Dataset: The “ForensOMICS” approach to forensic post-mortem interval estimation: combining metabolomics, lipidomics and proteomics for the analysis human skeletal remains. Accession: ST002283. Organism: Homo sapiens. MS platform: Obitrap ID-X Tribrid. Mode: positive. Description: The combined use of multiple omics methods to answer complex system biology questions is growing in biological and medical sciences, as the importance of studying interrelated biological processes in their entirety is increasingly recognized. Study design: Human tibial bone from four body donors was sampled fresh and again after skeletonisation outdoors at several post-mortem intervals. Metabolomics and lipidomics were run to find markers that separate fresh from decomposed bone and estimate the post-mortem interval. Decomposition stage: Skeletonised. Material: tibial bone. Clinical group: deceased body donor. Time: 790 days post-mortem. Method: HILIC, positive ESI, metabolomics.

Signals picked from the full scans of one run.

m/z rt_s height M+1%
425.310 159 5.0e4 -
345.176 159 6.8e4 -
166.086 159 6.5e4 -
818.006 160 2.4e5 90
290.268 160 2.2e5 -
379.248 160 2.1e5 51
392.748 160 1.9e5 -
115.086 160 1.9e5 -
338.168 160 1.3e5 -
278.211 160 1.0e5 -
139.086 160 9.5e4 -
328.149 160 8.2e4 -
784.487 160 3.3e5 44
828.514 160 2.3e5 45
316.186 160 2.2e5 -
274.273 160 2.0e5 -
370.735 160 1.6e5 -
379.158 160 1.0e5 -
414.761 160 1.0e5 -
248.112 160 8.8e4 -
164.143 160 7.3e4 -
604.352 161 1.8e5 -
357.176 161 1.6e5 -
872.539 161 1.4e5 56
516.300 161 1.2e5 -
301.186 161 1.2e5 -
916.566 161 1.1e5 -
301.284 161 1.1e5 -
810.998 161 1.1e5 80
436.774 161 9.4e4 -
143.081 161 8.4e4 -
298.273 161 7.8e4 -
270.094 161 7.3e4 -
194.081 161 6.8e4 -
597.750 161 6.8e4 -
230.247 161 6.6e4 -
294.142 161 6.1e4 -
255.094 161 6.1e4 -
282.190 161 6.0e4 -
191.081 161 5.9e4 -
534.051 162 1.0e5 -
115.050 162 9.8e4 -
472.274 162 7.9e4 -
242.149 162 2.9e5 -
560.326 162 1.7e5 -
648.378 162 1.7e5 33
265.115 162 1.3e5 -
506.257 162 8.6e4 -
324.115 162 8.5e4 -
311.168 162 5.7e4 -
428.248 162 5.6e4 -
226.118 162 5.0e4 -
819.510 163 3.1e5 85
180.149 163 1.4e5 -
278.147 163 1.2e5 -
692.404 163 1.2e5 44
298.139 163 1.0e5 -
287.207 163 1.0e5 -
960.592 163 9.0e4 67
144.065 163 8.4e4 -
189.052 163 7.5e4 -
159.076 163 6.9e4 -
211.068 163 6.6e4 -
498.291 163 6.1e4 -
338.131 163 5.5e4 -
655.078 163 5.3e4 -
314.268 163 5.0e4 -
264.195 163 3.1e5 16
182.190 163 2.0e5 -
309.155 163 1.6e5 -
736.430 163 7.8e4 -
362.137 163 6.6e4 -
386.239 163 6.2e4 -
314.217 163 5.7e4 -
367.196 163 4.9e4 -
352.147 164 1.2e5 -
256.165 164 1.1e5 -
198.127 164 9.6e4 -
421.259 164 7.2e4 -
140.070 164 5.4e4 -
180.065 164 1.3e5 -
239.138 164 1.1e5 -
351.206 164 1.1e5 -
155.154 164 9.5e4 -
212.139 164 6.2e4 -
388.219 164 6.0e4 -
123.055 165 1.5e5 -
167.117 165 9.7e4 -
286.175 165 8.3e4 -
227.138 165 1.3e5 -
255.133 165 1.1e5 -
150.127 165 8.0e4 -
318.949 165 7.1e4 -
246.242 165 5.2e4 -
330.165 166 2.8e5 -
272.257 166 2.4e5 -
170.969 166 1.1e5 -
442.229 166 1.0e5 37
129.138 166 7.8e4 -
241.117 166 5.9e4 -
264.095 166 5.9e4 -
578.869 166 5.8e4 -
280.164 166 5.4e4 -
257.149 167 3.2e5 -
199.107 167 3.1e5 -
858.098 167 2.3e5 -
684.560 167 1.4e5 -
416.213 167 1.4e5 -
196.107 167 1.3e5 -
186.075 167 1.2e5 -
120.080 167 1.2e5 -
116.070 167 1.2e5 -
539.048 167 1.1e5 -
331.160 167 1.1e5 -
375.223 167 1.1e5 -
167.106 167 1.1e5 -
320.159 167 1.0e5 -
836.587 167 1.0e5 -
216.133 167 9.5e4 -
552.482 167 9.4e4 -
252.159 167 8.7e4 -
383.192 167 8.7e4 -
233.091 167 8.6e4 -
612.503 167 8.3e4 -
804.488 167 7.9e4 -
224.102 167 7.8e4 -
316.149 167 7.3e4 -
327.165 167 7.3e4 -
570.456 167 7.1e4 -
886.048 167 7.1e4 -
149.023 167 6.8e4 -
353.181 167 6.5e4 -
166.086 167 6.5e4 -
216.195 167 6.5e4 -
598.084 167 6.4e4 -
371.192 167 6.3e4 -
793.062 167 6.1e4 -
272.123 167 6.0e4 -
812.000 167 5.7e4 70
444.280 167 5.6e4 -
398.239 167 5.5e4 -
452.393 167 5.4e4 -
722.508 167 5.4e4 -
612.425 167 5.3e4 -
844.082 167 5.2e4 -
877.663 167 5.2e4 -
231.133 167 5.1e4 -
269.112 167 5.1e4 -
166.122 167 5.0e4 -
184.111 167 1.3e5 -
173.091 167 8.1e4 -
405.336 167 5.1e4 -
227.175 168 3.3e5 13
427.388 168 1.9e5 -
585.398 168 1.9e5 35
279.131 168 1.1e5 -
235.168 168 1.1e5 -
449.623 168 1.0e5 -
413.239 168 9.9e4 -
171.112 168 7.1e4 -
261.143 168 6.3e4 -
170.055 168 1.5e5 -
625.390 168 1.1e5 -
303.202 168 1.1e5 -
281.146 169 3.0e5 -
379.158 169 1.3e5 -
197.091 169 1.2e5 -
250.179 169 1.0e5 -
290.206 169 9.6e4 -
169.097 169 8.6e4 -
206.138 169 1.5e5 -
357.176 169 1.3e5 -
229.118 169 1.3e5 -
277.115 169 8.5e4 -
223.122 170 3.2e5 20
242.149 170 1.1e5 -
458.623 170 7.9e4 -
144.080 170 7.1e4 -
486.291 170 6.1e4 -
297.105 170 6.1e4 -
718.508 170 6.0e4 -
723.461 170 5.0e4 -
337.190 171 2.2e5 -
250.115 171 2.1e5 -
464.967 171 1.7e5 -
217.096 171 1.7e5 -
173.461 171 1.6e5 -
473.632 171 1.5e5 -
471.794 171 1.4e5 -
410.170 171 1.4e5 -
257.089 171 1.4e5 -
282.142 171 1.3e5 -
235.107 171 1.2e5 -
449.957 171 8.3e4 -
473.298 171 8.2e4 -
206.102 171 8.0e4 -
441.233 171 6.8e4 -
264.131 171 6.5e4 -
184.985 171 6.2e4 -
924.136 171 6.1e4 -
572.932 171 5.6e4 -
297.241 171 5.3e4 -
158.059 171 5.1e4 -
215.138 171 5.0e4 -
254.149 171 5.0e4 -
507.243 171 1.7e5 -
212.139 171 7.6e4 -
224.100 171 7.3e4 -
284.160 172 2.0e5 -
280.126 172 1.4e5 -
732.961 172 1.1e5 -
258.144 172 9.5e4 -
502.649 172 6.0e4 68
274.139 172 5.9e4 -
204.122 172 2.1e5 -
210.123 172 1.2e5 -
487.973 172 5.4e4 -
372.223 172 5.2e4 -
216.087 173 2.8e5 -
323.168 173 2.1e5 -
184.107 173 1.2e5 -
488.307 173 8.6e4 -
239.100 173 8.5e4 -
198.123 173 8.3e4 -
301.186 173 8.1e4 -
296.122 173 5.8e4 -
463.216 173 5.7e4 -
183.112 173 8.4e4 -
471.291 173 7.4e4 -
513.265 173 5.5e4 -
406.208 173 5.2e4 -
358.294 173 5.1e4 -
359.239 173 5.0e4 -
199.071 174 1.6e5 -
276.155 174 1.4e5 -
142.049 174 1.1e5 -
114.055 174 1.0e5 -
269.053 174 7.8e4 -
298.164 174 6.7e4 -
454.265 174 5.1e4 -
863.534 175 3.3e5 94
399.357 175 1.8e5 -
142.086 175 7.2e4 -
203.102 175 6.5e4 -
171.076 175 5.8e4 -
173.461 175 1.3e5 -
393.209 175 5.9e4 -
300.289 176 2.8e5 21
269.073 176 1.1e5 -
534.386 176 6.4e4 -
597.045 176 3.0e5 -
145.097 176 2.5e5 -
282.278 176 1.7e5 -
349.183 176 7.2e4 -
350.168 177 1.3e5 -
328.185 177 1.3e5 -
236.164 177 1.2e5 -
611.720 177 3.0e5 -
124.039 177 2.1e5 -
487.250 177 1.2e5 -
302.170 177 1.1e5 -
351.165 177 8.4e4 -
481.171 177 5.9e4 -
459.189 177 5.3e4 -
183.076 178 6.3e4 -
294.142 178 5.1e4 -
365.142 179 3.4e5 30
155.081 179 2.7e5 -
885.547 179 2.5e5 106
254.113 179 2.2e5 -
286.175 179 2.2e5 -
401.213 179 2.2e5 -
286.139 179 2.2e5 -
308.157 179 2.0e5 -
597.379 179 1.6e5 -
421.169 179 1.5e5 -
160.096 179 1.4e5 -
324.152 179 1.4e5 -
308.121 179 1.3e5 -
612.054 179 1.1e5 -
563.735 179 1.1e5 -
358.207 179 1.0e5 -
344.192 179 8.7e4 -
302.134 179 7.8e4 -
189.086 179 7.4e4 -
187.107 179 7.0e4 -
252.094 179 6.7e4 -
154.086 179 6.7e4 -
292.126 179 6.1e4 -
211.068 179 5.7e4 -
268.127 179 5.5e4 -
166.086 179 5.5e4 -
572.932 179 5.4e4 -
663.451 179 5.3e4 -
653.412 179 5.2e4 -
144.065 179 5.2e4 -
640.402 179 3.2e5 126
907.560 179 2.2e5 91
655.078 179 2.2e5 150
669.753 179 1.9e5 90
322.136 179 1.7e5 -
313.186 179 1.6e5 -
929.573 179 1.3e5 105
199.122 179 1.3e5 -
389.257 179 1.3e5 -
118.086 179 1.3e5 -
197.175 179 1.1e5 -
388.219 179 1.1e5 -
324.115 179 1.1e5 -
423.274 179 1.1e5 -
721.504 179 1.0e5 -
227.186 179 1.0e5 -
454.229 179 1.0e5 -
256.128 179 9.5e4 -
287.170 179 9.4e4 -
371.239 179 9.1e4 -
973.600 179 9.1e4 91
401.242 179 8.9e4 -
951.586 179 8.4e4 144
494.258 179 8.0e4 -
305.156 179 7.3e4 -
399.187 179 7.2e4 -
539.281 179 6.8e4 -
666.129 179 6.6e4 -
139.122 179 6.3e4 -
332.330 179 6.2e4 -
326.170 179 6.2e4 -
209.128 179 6.1e4 -
348.152 179 6.0e4 -
362.253 179 6.0e4 -
125.082 179 6.0e4 -
298.185 179 5.6e4 -
274.273 179 5.5e4 -
313.150 179 5.3e4 -
328.266 179 5.0e4 -
286.237 179 4.9e4 -
103.086 180 1.5e5 -
472.275 180 1.1e5 -
143.081 180 1.1e5 -
505.273 180 8.1e4 -
685.097 180 6.9e4 -
483.291 181 1.3e5 -
264.131 181 9.2e4 -
343.137 181 8.8e4 -
299.170 181 2.1e5 -
684.428 181 1.3e5 -
304.128 181 1.2e5 -
321.154 181 1.1e5 -
334.237 181 1.1e5 -
406.205 181 1.0e5 -
384.224 181 9.6e4 -
357.224 181 8.9e4 -
495.256 181 7.1e4 -
418.264 181 6.3e4 -
462.290 181 6.2e4 -
317.145 181 5.8e4 -
597.750 181 5.7e4 -
413.239 181 5.7e4 -
435.186 181 5.3e4 -
272.123 181 5.3e4 -
480.425 181 5.1e4 -
464.430 181 5.0e4 -
409.169 182 6.5e4 -
339.127 182 5.7e4 -
243.170 183 3.2e5 -
156.113 183 1.9e5 -
703.573 183 1.9e5 41
323.132 183 1.6e5 -
301.150 183 1.3e5 -
284.123 183 1.2e5 -
170.092 183 7.7e4 -
227.102 183 7.3e4 -
359.203 184 6.4e4 -
701.558 184 5.4e4 -
217.154 184 5.1e4 -
449.239 184 1.3e5 -
337.186 184 1.0e5 -
420.221 185 2.8e5 24
340.259 185 2.4e5 -
367.197 185 2.4e5 -
383.240 185 2.3e5 -
355.197 185 2.3e5 -
394.206 185 2.0e5 -
372.224 185 2.0e5 -
398.239 185 1.7e5 -
449.200 185 1.7e5 -
180.101 185 1.4e5 -
423.184 185 1.2e5 -
258.144 185 1.1e5 -
296.123 185 1.1e5 -
395.191 185 1.0e5 -
381.213 185 1.0e5 -
312.154 185 1.0e5 -
310.137 185 9.7e4 -
357.212 185 9.3e4 -
514.389 185 8.3e4 -
316.211 185 7.5e4 -
332.221 185 7.2e4 -
221.107 185 6.9e4 -
453.245 185 6.6e4 -
